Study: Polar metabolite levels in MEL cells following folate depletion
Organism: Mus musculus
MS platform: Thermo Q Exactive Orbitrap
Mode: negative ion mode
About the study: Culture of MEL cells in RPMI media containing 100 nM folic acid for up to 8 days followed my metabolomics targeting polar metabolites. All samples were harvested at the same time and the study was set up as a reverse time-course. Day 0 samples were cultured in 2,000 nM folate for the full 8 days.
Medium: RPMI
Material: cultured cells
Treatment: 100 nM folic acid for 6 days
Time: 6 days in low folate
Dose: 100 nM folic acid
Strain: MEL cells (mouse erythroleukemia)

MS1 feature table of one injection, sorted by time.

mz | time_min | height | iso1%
436.160 | 9.01 | 3.9e5 | 22
430.114 | 9.01 | 3.7e5 | -
447.140 | 9.01 | 1.9e5 | -
378.086 | 9.01 | 1.9e5 | -
302.102 | 9.01 | 1.6e5 | -
188.010 | 9.01 | 1.4e5 | -
411.167 | 9.01 | 1.3e5 | -
219.005 | 9.01 | 1.2e5 | -
241.218 | 9.01 | 9.8e4 | -
353.091 | 9.04 | 4.2e5 | -
310.115 | 9.04 | 3.9e5 | -
357.069 | 9.04 | 2.1e5 | -
170.044 | 9.04 | 1.8e5 | -
212.076 | 9.04 | 1.4e5 | -
132.056 | 9.04 | 1.3e5 | -
171.067 | 9.04 | 1.1e5 | -
352.095 | 9.04 | 9.4e4 | -
360.071 | 9.04 | 8.4e4 | -
216.032 | 9.04 | 5.4e4 | -
254.016 | 9.08 | 4.2e5 | -
110.025 | 9.08 | 3.9e5 | -
92.048 | 9.08 | 3.3e5 | -
365.054 | 9.08 | 2.7e5 | -
394.081 | 9.08 | 2.3e5 | -
89.044 | 9.08 | 1.8e5 | -
118.015 | 9.08 | 1.5e5 | -
243.028 | 9.08 | 1.3e5 | -
248.024 | 9.08 | 1.3e5 | -
188.021 | 9.08 | 1.2e5 | -
171.103 | 9.08 | 1.1e5 | -
211.084 | 9.08 | 1.0e5 | -
198.955 | 9.08 | 9.1e4 | -
125.025 | 9.08 | 8.8e4 | -
156.968 | 9.08 | 7.4e4 | -
382.081 | 9.08 | 7.1e4 | -
125.018 | 9.08 | 7.0e4 | -
134.047 | 9.08 | 6.4e4 | -
147.019 | 9.08 | 6.1e4 | -
215.115 | 9.08 | 5.9e4 | -
229.006 | 9.08 | 4.9e4 | -
351.075 | 9.08 | 4.8e4 | -
322.051 | 9.08 | 4.7e4 | -
96.978 | 9.12 | 2.9e5 | -
337.042 | 9.12 | 2.1e5 | -
166.044 | 9.12 | 1.6e5 | -
143.108 | 9.12 | 1.3e5 | -
207.035 | 9.12 | 1.0e5 | -
95.014 | 9.12 | 1.0e5 | -
265.149 | 9.12 | 9.5e4 | -
231.099 | 9.12 | 9.3e4 | -
281.016 | 9.12 | 8.3e4 | -
319.008 | 9.12 | 7.6e4 | -
116.973 | 9.12 | 7.2e4 | -
336.328 | 9.12 | 6.6e4 | -
127.015 | 9.12 | 6.0e4 | -
166.055 | 9.16 | 4.1e5 | -
378.074 | 9.16 | 4.0e5 | -
318.078 | 9.16 | 3.5e5 | -
321.047 | 9.16 | 3.5e5 | -
408.061 | 9.16 | 3.3e5 | -
694.133 | 9.16 | 2.7e5 | -
374.115 | 9.16 | 2.6e5 | -
172.958 | 9.16 | 2.6e5 | -
380.048 | 9.16 | 2.1e5 | -
396.085 | 9.16 | 1.9e5 | -
406.045 | 9.16 | 1.7e5 | -
283.265 | 9.16 | 1.7e5 | -
227.202 | 9.16 | 1.6e5 | -
346.562 | 9.16 | 1.5e5 | -
116.072 | 9.16 | 1.3e5 | -
152.981 | 9.16 | 1.3e5 | -
398.059 | 9.16 | 1.3e5 | -
153.017 | 9.16 | 1.3e5 | -
114.028 | 9.16 | 1.2e5 | -
205.053 | 9.16 | 1.1e5 | -
359.121 | 9.16 | 1.1e5 | -
368.039 | 9.16 | 1.1e5 | -
407.064 | 9.16 | 1.0e5 | -
426.071 | 9.16 | 9.8e4 | -
294.180 | 9.16 | 9.1e4 | -
129.025 | 9.16 | 8.2e4 | -
96.985 | 9.16 | 8.2e4 | -
118.023 | 9.16 | 7.4e4 | -
162.041 | 9.16 | 6.9e4 | -
371.085 | 9.16 | 6.7e4 | -
419.069 | 9.16 | 6.4e4 | -
372.972 | 9.16 | 5.9e4 | -
175.061 | 9.16 | 5.8e4 | -
239.141 | 9.16 | 4.9e4 | -
503.127 | 9.16 | 4.4e4 | -
409.044 | 9.19 | 4.8e5 | -
143.035 | 9.19 | 4.6e5 | -
90.972 | 9.19 | 2.9e5 | -
121.030 | 9.19 | 2.5e5 | -
390.038 | 9.19 | 2.1e5 | -
116.960 | 9.19 | 2.1e5 | -
157.124 | 9.19 | 2.1e5 | -
141.017 | 9.19 | 2.0e5 | -
149.046 | 9.19 | 1.6e5 | -
144.976 | 9.19 | 1.6e5 | -
